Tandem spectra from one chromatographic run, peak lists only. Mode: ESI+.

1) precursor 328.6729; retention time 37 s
88.0396:34
103.0506:32
116.0698:326
117.0722:36
127.0353:33
132.0825:51
166.0840:83
228.1024:46
241.1305:60
262.1487:31
264.1260:102
276.1489:32
282.1343:35
292.1194:93
293.1211:47
310.0877:63
310.1296:1000
311.1342:94

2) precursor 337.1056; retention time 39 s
111.0456:511
140.0658:756
146.0225:533
168.1052:644
177.1000:511
181.1000:556
185.0852:533
188.9908:422
205.0100:578
219.1025:578
235.8920:444
247.0306:667
253.1610:1000
279.0460:489
312.0475:467
314.1725:422
329.0264:733
331.2190:578

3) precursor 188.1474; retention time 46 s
85.0275:34
86.0948:375
113.0949:35
114.0579:34
128.1069:553
128.9489:38
129.1072:98
145.1328:1000
146.1387:101
146.9595:67
148.0462:40
154.9685:34
168.9510:48
169.1309:81
170.1318:38
181.9524:160
185.9588:41
188.1458:240

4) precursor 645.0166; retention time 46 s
156.1071:641
167.0423:718
218.0351:615
253.9213:615
296.9911:666
321.8237:615
347.9957:872
352.6685:615
353.9474:615
378.0583:769
405.0266:846
407.1224:615
487.4557:641
499.0726:718
514.9757:1000
529.1962:666
565.4239:666
610.2247:692

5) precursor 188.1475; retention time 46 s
84.9572:38
86.0955:270
95.0820:40
121.0626:35
128.0206:32
128.0682:42
128.1061:565
131.1143:48
145.1041:37
145.1337:1000
146.1382:75
148.0862:58
154.1139:51
163.0011:45
163.9437:51
164.9086:40
181.9509:134
188.1438:136

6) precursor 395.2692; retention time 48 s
158.1196:76
170.0338:60
179.0391:62
200.0954:138
204.0863:67
209.1244:1000
213.0431:62
219.0114:60
258.8366:76
285.3525:71
303.1829:115
313.1723:65
347.9260:60
359.1712:58
365.1392:65
369.0413:65
376.2136:65
377.1865:58

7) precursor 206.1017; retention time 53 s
115.0521:32
118.0650:141
132.0775:59
143.0715:44
144.0802:87
146.0603:259
147.0609:23
159.0905:99
160.0975:23
170.0594:40
188.0702:1000
189.0730:97

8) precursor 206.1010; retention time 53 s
118.0645:199
130.0630:26
132.0800:62
143.0729:26
144.0803:115
145.0838:22
146.0596:393
147.0614:45
159.0922:66
160.0931:21
170.0609:39
188.0703:1000
189.0735:121

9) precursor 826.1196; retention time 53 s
146.0618:32
188.0708:239
203.0528:58
205.0632:33
205.0990:344
206.1013:53
273.0179:31
356.0678:29
456.9984:29
460.9620:33
477.9855:55
540.0065:149
621.9215:50
622.0302:1000
623.0204:103
624.0438:43
639.6272:29
644.0056:37

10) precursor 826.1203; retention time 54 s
146.0659:50
188.0703:169
203.0561:21
205.0968:290
205.9865:34
206.1037:21
310.0068:21
415.9677:21
477.9907:44
526.8043:22
540.0206:43
558.0143:32
621.9236:52
622.0300:1000
623.0305:138
624.0419:34
644.0038:30

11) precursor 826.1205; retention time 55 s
146.0571:23
159.0897:35
188.0703:216
205.0979:269
206.0973:26
331.9611:24
393.9784:22
413.9744:25
415.9714:35
477.9877:32
540.0016:117
558.0123:52
622.0290:1000
622.9711:23
623.0339:125
644.0162:30

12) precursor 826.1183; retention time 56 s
146.0625:46
188.0713:236
189.0748:85
203.0528:29
205.0956:218
206.0996:59
245.9365:25
351.9557:37
393.9767:28
477.9883:56
540.0046:65
541.0101:24
558.0188:31
621.8988:25
622.0301:1000
623.0328:202
624.0391:27
644.0061:46

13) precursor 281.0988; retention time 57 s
119.0336:102
120.0640:259
133.0342:95
136.0609:708
149.1236:77
150.0580:361
151.0642:66
162.0420:1000
163.0453:88
201.1035:75
216.0684:84
236.9977:75
257.0330:86
262.0780:69
263.0965:71
275.0419:55
276.0060:71
281.0967:726

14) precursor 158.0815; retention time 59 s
78.9959:93
84.0438:575
95.0114:75
99.0805:90
106.9893:134
114.9697:84
123.0751:75
125.0036:242
128.9493:81
132.0879:87
133.9797:90
134.9604:78
135.9482:102
135.9624:93
141.1071:140
142.0712:90
149.0063:75
158.0793:1000

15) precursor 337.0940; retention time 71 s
129.0471:381
129.0994:276
174.9837:303
177.0096:263
190.1279:289
191.1775:316
198.8999:381
198.9897:289
201.0813:434
207.0723:303
224.9719:303
242.0416:303
243.0166:381
247.0462:368
253.0531:263
321.6936:276
331.2192:1000
332.9825:526

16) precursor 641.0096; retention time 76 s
166.0175:189
268.9563:182
287.0485:170
310.1785:346
340.1695:157
364.3177:176
405.1560:157
419.6688:170
471.0556:182
472.6603:176
490.0494:164
492.3107:170
510.2075:214
526.7279:308
537.9905:170
551.1895:170
602.0308:245
641.0040:1000

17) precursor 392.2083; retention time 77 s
110.0753:84
116.0615:77
156.9840:90
174.0763:74
183.9550:94
212.1314:97
213.1376:74
229.1512:77
230.1393:1000
248.1498:174
271.8930:77
307.1649:113
319.1734:81
331.2226:110
355.1854:564
356.1966:94
373.1983:384
392.2097:103

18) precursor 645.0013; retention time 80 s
183.0309:429
221.1329:557
235.8378:543
279.9214:543
288.9368:429
297.8818:400
313.9445:386
355.0079:371
464.8324:429
477.6742:414
486.7213:400
495.4307:371
563.4714:371
585.1551:543
602.0064:600
625.7745:371
641.5010:1000
643.4407:343

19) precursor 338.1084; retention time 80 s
117.0755:603
165.1113:587
186.9857:270
188.9207:365
222.0889:413
227.1355:333
257.1321:302
274.9428:317
296.9004:317
307.0438:556
310.9202:508
332.9933:381
338.1097:1000

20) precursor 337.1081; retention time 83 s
86.0608:41
121.0381:49
184.0410:51
207.1286:49
215.0212:46
216.9350:61
223.9834:49
225.0292:73
241.1105:73
266.9551:46
267.0604:41
276.9405:81
293.1163:63
311.6846:44
314.8734:41
320.1619:41
331.2149:93
337.1042:1000

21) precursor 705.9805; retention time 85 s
324.3873:66
466.8175:44
477.3806:96
515.5711:59
583.6829:56
604.0164:44
617.9800:44
624.0342:47
631.9314:54
641.0075:84
643.8278:54
644.0076:1000
645.0089:157
649.2275:49
654.2738:49
659.0502:49
666.1448:84
683.2431:52

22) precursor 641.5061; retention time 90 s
117.0515:317
231.9637:349
291.9583:556
295.7799:460
324.8069:524
339.2211:381
428.0206:667
431.4957:397
437.8625:444
458.2116:349
477.4782:333
488.9337:381
528.8427:492
545.2712:428
557.7924:571
567.2868:476
602.0142:1000
604.2297:333

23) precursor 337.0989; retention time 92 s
143.0400:72
144.0622:48
158.9986:75
189.9402:51
207.0494:102
237.8934:75
244.1777:67
258.0447:80
266.8945:67
279.9149:107
279.9875:51
285.0677:64
294.0593:75
294.8884:59
307.9379:86
320.1832:70
321.3680:59
337.1039:1000

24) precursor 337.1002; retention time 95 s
98.9772:417
99.9873:458
125.0206:500
140.0691:542
187.1100:438
194.0466:708
196.1168:438
254.9667:375
265.9963:500
267.9846:396
268.9867:584
270.0955:438
275.0871:708
278.9389:458
290.9966:417
313.1916:438
331.2219:1000
335.2759:542

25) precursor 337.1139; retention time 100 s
138.0537:706
158.0036:500
212.2106:912
269.1411:647
276.8959:588
276.9198:794
292.9180:500
303.2314:1000
316.8417:617
318.8871:676
331.2208:853

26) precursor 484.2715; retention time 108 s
143.1153:100
171.1096:86
186.0575:83
206.9503:64
207.0247:78
212.8504:75
213.1209:1000
214.1367:105
229.1494:141
314.1689:91
339.1209:86
358.3866:80
369.2164:78
432.9947:66
441.9654:91
452.8889:89
481.7605:75
484.2784:161

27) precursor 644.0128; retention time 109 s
250.9762:41
274.9358:52
373.4158:44
388.1866:41
391.0906:38
410.1647:38
423.1002:38
445.3305:41
456.9089:81
490.1378:62
506.1857:65
530.1041:41
585.7267:65
602.0126:54
625.7700:41
639.9800:38
641.0080:144
644.0129:1000

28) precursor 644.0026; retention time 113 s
126.0545:76
144.0598:66
204.0853:90
285.0948:76
312.1941:94
316.9722:66
359.0813:68
400.6935:123
463.5680:76
501.0140:76
544.6177:80
549.2212:68
551.8244:78
602.0316:83
608.2062:71
640.9965:200
641.4822:78
644.0098:1000

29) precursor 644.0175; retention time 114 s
169.0997:280
173.1272:293
274.8762:317
297.1114:476
312.1968:878
404.0847:354
481.9774:317
510.5226:329
525.5837:525
536.1683:354
548.0805:329
601.9266:342
602.0121:354
624.1401:366
624.2355:317
641.0124:1000
641.7477:512
642.3388:378

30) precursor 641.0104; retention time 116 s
200.1165:666
207.0854:949
212.9766:666
312.1812:974
337.8953:666
349.8773:846
354.1944:615
425.0501:641
442.9397:769
494.7085:743
504.1098:1000
517.1918:666
527.1231:692
534.4772:615
541.1906:974
581.5563:974
602.0168:769
628.3444:641

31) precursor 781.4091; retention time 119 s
170.1036:108
181.0954:203
187.1040:311
199.1053:240
204.0764:159
240.0996:108
355.2069:263
367.2019:240
407.6663:115
456.2429:125
535.2751:139
553.2846:176
566.4015:115
606.9669:162
639.8113:132
644.0229:172
666.8243:118
781.4073:1000

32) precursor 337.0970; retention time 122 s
84.9592:973
129.1028:702
186.0611:540
201.0372:811
257.9384:676
263.0005:540
271.9045:784
282.9565:946
283.0978:595
290.0854:540
292.0445:621
298.1277:757
312.9685:702
318.1010:567
321.1565:1000
334.8788:648
335.0702:540
335.2150:702

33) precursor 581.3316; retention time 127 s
126.0572:152
141.0990:468
169.0981:237
197.1270:140
204.0834:152
213.1224:292
261.0594:115
266.1451:182
267.1543:167
337.2198:158
365.2181:292
395.2278:119
396.2422:128
413.2481:137
466.2591:198
510.2837:213
578.3513:125
581.3307:1000

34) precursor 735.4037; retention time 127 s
144.0631:151
169.0972:195
170.1010:121
195.1106:208
199.1064:211
266.1468:148
274.1409:467
337.2225:161
365.2173:131
371.1954:614
439.3539:151
505.3899:128
587.2712:124
619.8444:144
624.4724:117
661.0527:121
716.0242:117
735.4015:1000

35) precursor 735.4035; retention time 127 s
126.0572:132
138.0548:97
141.1047:200
169.0976:476
170.1377:97
186.0774:118
195.1142:167
199.1065:139
266.1498:323
274.1363:236
337.2200:125
338.2330:90
365.2160:278
371.1902:922
372.1945:396
605.6871:101
664.3694:167
735.3993:1000

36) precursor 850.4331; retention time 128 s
126.0530:168
139.0565:110
169.0993:150
195.1143:235
204.0847:159
229.0832:104
266.1534:263
292.1146:131
309.1468:104
365.2072:122
366.1453:107
408.7542:107
426.6603:107
486.1748:131
486.2181:1000
681.9558:119
759.0599:135
850.4380:838

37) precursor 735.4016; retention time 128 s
126.0518:52
141.1009:54
167.1176:84
169.0974:135
171.1145:55
195.1079:76
197.1272:54
266.1474:229
267.1537:70
274.1394:198
294.1814:44
314.1709:51
337.2145:95
371.1935:751
372.1960:165
567.3137:46
713.9586:49
735.4047:1000

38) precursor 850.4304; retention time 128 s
231.1787:74
266.1807:83
292.1154:81
337.2404:76
365.2218:86
388.1708:81
389.1582:86
457.0469:97
462.2756:112
468.5474:74
486.2202:1000
487.2234:190
537.5275:86
613.5447:74
620.3953:97
708.6118:74
847.4169:74
850.4332:672

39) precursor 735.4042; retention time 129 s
126.0516:51
141.1028:168
144.0651:75
169.0967:125
177.0888:37
274.1386:117
294.1844:66
365.2273:60
366.2245:38
371.1536:61
371.1942:569
372.1927:93
447.7832:40
501.3249:37
553.8420:44
567.3077:53
664.3792:78
735.4032:1000

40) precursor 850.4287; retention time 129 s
116.0729:74
169.0968:164
199.1078:144
204.0879:114
237.1029:83
266.1509:124
327.0721:83
365.2033:100
376.1209:92
389.1662:201
486.2188:1000
487.2335:210
605.8832:79
649.4701:85
747.1061:72
769.3831:83
770.8759:79
850.4351:480

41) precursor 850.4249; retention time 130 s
169.0970:249
186.0769:134
191.0663:106
195.1175:115
204.0831:94
294.1825:137
348.4125:100
390.1695:119
486.2232:1000
487.2186:280
512.2160:106
537.2023:103
555.9937:91
582.3915:103
620.4958:143
677.5801:97
779.3898:103
850.4344:763

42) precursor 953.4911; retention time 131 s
126.0553:151
187.1082:475
209.1013:106
254.1468:145
355.2056:260
366.1436:106
367.2001:123
371.1900:215
401.1937:140
434.2188:151
484.0916:129
496.2331:170
553.2939:265
600.3215:115
762.7314:101
767.4084:246
904.4363:106
953.4941:1000

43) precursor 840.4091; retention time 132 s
169.1318:221
185.0533:179
197.1299:236
213.1236:420
217.1225:175
242.0790:304
260.0903:306
266.1859:188
294.1815:459
395.2282:271
506.2963:293
510.2924:1000
511.2909:330
624.2933:442
725.3440:250
836.4262:326
837.4144:387
840.4101:991

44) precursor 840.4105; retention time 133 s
213.1248:589
217.1184:231
242.0770:229
260.0866:235
294.1817:952
298.1747:296
395.2307:517
413.2437:219
506.2963:525
507.2944:229
510.2917:910
511.2914:388
624.2982:251
625.3000:256
725.3484:396
836.4173:425
837.4127:774
840.4091:1000

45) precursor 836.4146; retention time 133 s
169.1331:110
185.0530:95
195.1120:135
197.1270:135
213.1235:616
260.0873:135
293.0129:1000
294.1833:329
295.0108:103
395.2314:129
428.1760:154
506.2967:355
510.2939:501
563.0388:153
624.2953:382
625.2949:127
725.3344:128
836.4138:777

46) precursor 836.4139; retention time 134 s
185.0556:109
195.1160:83
212.1406:114
213.1212:414
242.0773:83
260.0847:96
266.1901:113
293.0149:344
294.1820:412
303.1367:102
395.2309:86
506.2971:327
510.2936:324
511.2957:91
624.2978:245
625.3039:118
725.3577:130
836.4133:1000

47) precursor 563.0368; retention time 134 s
99.9032:76
170.0677:110
210.0680:80
240.9859:83
293.0115:1000
293.1269:180
295.0038:190
313.3550:83
363.0090:95
379.1829:113
401.0145:80
406.6825:76
446.1596:86
448.6674:116
466.0065:98
499.2390:80
502.3966:89
511.0237:80

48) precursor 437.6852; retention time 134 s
116.0696:157
134.0410:86
160.0636:94
197.0992:107
224.0199:92
230.0360:102
238.1061:86
261.0971:89
265.1274:89
274.0736:107
309.1432:86
327.1227:89
328.1420:92
341.9627:94
380.1691:191
391.1411:102
391.6626:115
437.6846:1000

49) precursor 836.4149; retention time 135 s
195.1074:120
204.0896:132
212.1409:207
213.1228:464
214.1293:118
294.1831:548
295.1819:219
312.1901:121
395.2305:189
428.1743:103
506.2920:507
507.3054:145
510.2881:219
525.2408:133
596.2995:141
624.2963:537
725.3405:144
836.4221:1000

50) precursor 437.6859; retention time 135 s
116.0693:144
172.0805:112
199.0737:94
199.1173:94
214.0822:112
226.9698:115
230.0762:94
238.9985:106
269.0277:94
269.0782:126
282.0745:121
291.0164:121
348.1070:106
360.1510:126
369.7057:106
417.6771:224
429.1769:124
437.6832:1000

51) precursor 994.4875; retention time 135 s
171.1143:172
195.1106:185
204.0847:219
274.1329:162
294.1837:411
295.1840:172
314.1691:209
371.1505:179
371.1908:937
372.1938:318
373.2097:149
391.2404:166
506.2964:195
526.2426:142
607.3500:222
624.2990:258
664.3699:324
994.4879:1000

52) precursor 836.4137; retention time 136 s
126.0543:133
185.0575:232
212.1419:112
213.1226:607
214.1249:107
294.1810:366
295.1858:133
331.1330:142
351.2070:116
395.2353:174
400.1798:174
506.3025:353
507.2938:196
510.2965:247
624.2948:228
625.2999:189
833.4002:138
836.4107:1000

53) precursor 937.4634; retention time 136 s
138.0555:184
195.1101:168
204.0830:270
212.1453:145
217.1190:378
264.9361:135
266.1906:168
294.1823:707
314.1732:944
315.1748:135
323.1412:115
366.1470:201
497.2410:158
585.0003:128
607.3260:234
609.3456:151
624.3016:178
937.4675:1000

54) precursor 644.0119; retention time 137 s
138.0557:93
196.1070:60
204.0976:66
248.9256:81
293.0700:62
308.1193:62
346.0766:78
352.1055:62
363.0070:64
378.1441:62
408.0739:70
430.1983:66
460.1649:62
562.0189:62
602.0217:68
627.7352:62
641.0128:114
644.0129:1000

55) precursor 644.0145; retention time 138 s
116.0801:85
203.0494:90
204.0891:101
246.0005:77
281.1501:77
316.1243:87
328.9725:74
356.8479:82
403.9407:77
419.0823:85
440.1161:85
483.7878:82
504.1474:122
514.9614:87
599.7369:95
602.0206:169
640.9930:95
644.0076:1000

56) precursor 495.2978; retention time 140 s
156.9761:103
169.0123:103
225.0936:381
253.0921:91
274.1437:116
339.2184:103
350.1868:91
371.1904:153
400.6797:103
428.3036:97
441.1375:100
442.6911:81
453.7312:100
467.2621:91
469.2015:106
478.2711:84
493.6921:103
495.2922:1000

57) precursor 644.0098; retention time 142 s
126.0430:91
204.0840:121
212.9775:103
235.1115:76
312.7908:69
441.1535:71
442.0451:81
442.0744:81
454.1461:69
482.3548:96
484.2630:69
541.9958:71
561.5783:79
627.6729:74
640.9893:99
641.3500:108
642.0043:91
644.0106:1000

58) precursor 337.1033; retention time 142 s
86.0957:174
114.1505:74
115.9595:84
130.0882:67
133.0769:70
136.9981:77
139.1145:70
154.1331:70
189.0749:67
219.1283:70
243.0253:111
249.0573:74
277.1078:67
293.1164:97
314.1756:178
317.6573:77
330.6988:141
337.1029:1000

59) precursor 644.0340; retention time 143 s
126.0571:810
184.9845:465
186.0779:465
209.0999:586
235.0706:621
302.0651:604
354.2930:741
373.1876:483
376.2147:448
413.1299:448
416.0932:552
454.0401:448
520.5949:517
521.4478:569
540.7048:517
602.0281:1000
641.3405:948
642.3118:776

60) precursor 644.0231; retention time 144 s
185.0895:846
283.1145:865
327.0878:596
331.0473:577
375.2429:558
424.6620:596
451.0199:558
482.6743:846
499.1308:596
535.6520:615
549.7514:558
560.2632:558
584.9251:673
599.1081:577
602.0099:615
603.0221:1000
640.9849:692
641.5123:692

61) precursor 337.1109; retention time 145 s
101.0737:718
110.0952:615
124.0745:538
126.0550:590
160.0727:615
223.9659:564
236.1361:615
244.1438:513
249.1109:667
252.1770:872
256.8911:513
258.1223:615
291.1216:564
301.1249:718
304.0803:718
313.8733:693
318.9512:693
331.2211:1000

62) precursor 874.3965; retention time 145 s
168.0725:70
169.0755:102
204.0881:89
213.1237:464
214.1239:58
270.1423:150
273.1034:61
273.1302:107
301.1356:174
371.1912:125
441.1900:98
442.1787:58
459.2012:76
556.2446:72
567.2642:62
671.3102:88
871.4465:106
874.3906:1000

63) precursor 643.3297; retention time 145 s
126.0537:239
168.0652:194
183.1520:294
186.0735:233
211.1425:594
235.0721:206
254.1121:317
282.1055:222
300.1203:328
326.2076:456
328.1631:189
505.8438:183
517.9996:206
528.2651:328
641.0028:656
641.3157:267
641.5206:228
643.3342:1000

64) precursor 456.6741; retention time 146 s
98.0609:88
130.0674:91
139.0420:110
173.1286:91
212.0704:91
236.0260:101
276.0686:110
283.1131:97
300.0962:110
309.1103:101
318.0561:127
348.1291:224
363.0554:104
370.6756:97
388.1388:97
402.8859:91
453.6981:114
456.6773:1000

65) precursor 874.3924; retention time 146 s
127.0885:59
168.0642:51
204.0867:87
213.1235:317
214.1298:48
256.1081:81
270.1426:162
301.1313:239
302.1329:69
340.1359:58
371.1940:173
384.1634:91
385.1538:49
402.1784:93
435.4713:60
654.3123:58
671.2949:77
874.3940:1000

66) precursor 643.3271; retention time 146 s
171.1124:260
183.1495:1000
199.0711:233
211.1481:947
240.1005:440
264.0961:253
282.1089:560
300.1149:767
326.2068:980
327.2011:260
371.1624:267
399.7321:253
466.9985:247
470.3079:307
528.2739:820
641.0068:387
641.5111:387
643.3331:860

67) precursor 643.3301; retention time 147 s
86.0995:181
183.1488:383
204.0849:225
211.1431:502
213.1298:375
300.1152:251
326.2067:811
371.1570:247
397.1878:260
475.7109:203
500.2736:286
510.2488:242
528.2712:917
529.2715:269
641.0005:405
641.4932:238
641.5717:229
643.3276:1000

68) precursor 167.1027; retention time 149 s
84.9372:65
84.9587:1000
102.9689:202
121.0628:65
125.9864:316
126.9678:109
143.9971:68
151.0103:71
167.1062:120

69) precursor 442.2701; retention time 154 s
95.0480:54
129.0684:58
169.1935:71
173.0900:60
206.1164:577
207.1213:63
220.1340:89
234.0462:60
268.9513:67
277.1907:139
294.2164:288
327.1226:50
338.6671:75
366.1209:63
421.2085:50
426.2568:81
429.7437:54
442.2749:1000

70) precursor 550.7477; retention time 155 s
116.0698:1000
126.0555:232
138.0556:68
155.0810:60
160.0933:73
168.0708:80
204.0853:113
221.1123:70
250.0463:70
253.1564:84
301.1289:148
333.1278:99
428.6952:85
439.2191:154
474.7848:80
493.7263:68
548.2731:87
550.7402:84

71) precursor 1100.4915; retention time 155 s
138.0525:166
204.0862:207
227.1022:157
238.1115:121
284.1068:136
301.1259:139
342.1634:133
353.1896:118
381.1729:136
384.1837:112
439.2205:713
440.2298:112
496.2485:240
497.2440:157
631.3554:127
897.3917:296
898.4041:352
1100.4821:1000

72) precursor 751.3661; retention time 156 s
126.0543:166
138.0539:1000
168.0629:477
181.0958:325
186.0748:183
187.0796:98
187.1462:171
199.1078:293
204.0870:716
216.0980:154
366.1378:643
367.1475:125
534.0440:108
545.2867:499
548.6165:135
589.3123:139
670.3472:122
734.2729:95

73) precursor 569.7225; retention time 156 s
144.0593:110
215.1293:107
250.9359:120
284.0964:107
309.9881:137
322.0850:107
337.2228:117
382.7778:113
438.1656:117
460.7211:140
471.6977:137
480.3810:110
509.6947:113
514.6643:110
516.8504:127
529.1989:110
538.2722:110
569.7258:1000

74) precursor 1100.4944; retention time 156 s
204.0858:107
227.1056:136
273.1338:218
296.1495:89
324.1507:281
342.1622:129
342.2079:108
381.1734:145
439.2195:898
440.2197:179
441.2285:76
482.2285:137
496.2472:147
504.2009:87
783.3461:95
897.4095:82
898.4000:89
1100.4908:1000

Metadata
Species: Homo sapiens
MS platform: impact
Method: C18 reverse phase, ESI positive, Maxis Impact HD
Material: feces
Extract: ethanol-water (9:1)
Time: day 2
Clinical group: healthy
Study: Malawi Legume Study
Accession: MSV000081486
